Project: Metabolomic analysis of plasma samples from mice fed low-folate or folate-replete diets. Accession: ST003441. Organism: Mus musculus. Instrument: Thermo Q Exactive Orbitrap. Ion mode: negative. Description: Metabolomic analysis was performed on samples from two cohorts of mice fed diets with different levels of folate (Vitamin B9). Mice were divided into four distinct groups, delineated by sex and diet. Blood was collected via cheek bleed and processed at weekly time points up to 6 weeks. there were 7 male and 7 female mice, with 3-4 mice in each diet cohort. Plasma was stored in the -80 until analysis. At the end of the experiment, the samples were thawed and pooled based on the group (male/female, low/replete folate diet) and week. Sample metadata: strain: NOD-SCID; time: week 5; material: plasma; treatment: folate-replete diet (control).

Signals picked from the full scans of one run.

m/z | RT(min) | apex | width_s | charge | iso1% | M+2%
279.907 | 10.50 | 3.0e4 | 57 | - | - | -
206.997 | 10.50 | 2.9e4 | 14 | - | - | -
377.984 | 10.50 | 2.9e4 | 33 | - | - | -
222.927 | 10.50 | 2.7e4 | 40 | - | - | -
418.848 | 10.50 | 2.7e4 | 38 | - | - | -
195.940 | 10.50 | 2.3e4 | 43 | - | - | -
382.997 | 10.50 | 2.3e4 | 15 | - | - | -
166.958 | 10.50 | 2.3e4 | 40 | - | - | -
105.936 | 10.52 | 1.6e5 | 183 | - | - | -
276.932 | 10.52 | 1.2e5 | 81 | - | - | -
204.914 | 10.52 | 1.1e5 | 48 | - | - | -
140.966 | 10.52 | 6.7e4 | 49 | - | - | -
222.916 | 10.52 | 6.1e4 | 48 | - | - | -
83.014 | 10.52 | 6.0e4 | 25 | - | - | -
188.987 | 10.52 | 5.5e4 | 15 | - | - | -
357.885 | 10.52 | 3.8e4 | 49 | - | - | -
184.968 | 10.52 | 2.8e4 | 51 | - | - | -
150.939 | 10.52 | 2.4e4 | 40 | - | - | -
85.030 | 10.54 | 2.1e5 | 29 | - | - | -
162.961 | 10.54 | 1.9e5 | 51 | - | - | -
228.932 | 10.54 | 1.5e5 | 48 | - | - | -
180.959 | 10.54 | 8.0e4 | 49 | - | - | -
152.981 | 10.54 | 7.2e4 | 18 | - | - | -
389.986 | 10.54 | 7.2e4 | 18 | - | - | -
372.972 | 10.54 | 5.7e4 | 17 | - | - | -
312.012 | 10.54 | 5.4e4 | 48 | - | - | -
197.959 | 10.54 | 5.2e4 | 180 | - | - | -
408.993 | 10.54 | 5.0e4 | 18 | - | - | -
338.896 | 10.54 | 4.4e4 | 50 | - | - | -
130.999 | 10.54 | 4.0e4 | 18 | - | - | -
420.856 | 10.54 | 3.7e4 | 51 | - | - | -
231.052 | 10.54 | 3.5e4 | 10 | - | - | -
316.035 | 10.54 | 3.3e4 | 17 | - | - | -
216.922 | 10.54 | 3.2e4 | 44 | - | - | -
149.034 | 10.54 | 2.7e4 | 23 | - | - | -
275.033 | 10.54 | 2.4e4 | 8 | - | - | -
450.949 | 10.54 | 2.3e4 | 10 | - | - | -
344.942 | 10.54 | 2.2e4 | 10 | - | - | -
111.009 | 10.56 | 2.5e5 | 19 | - | - | -
442.964 | 10.56 | 2.1e5 | 17 | 1 | 19 | -
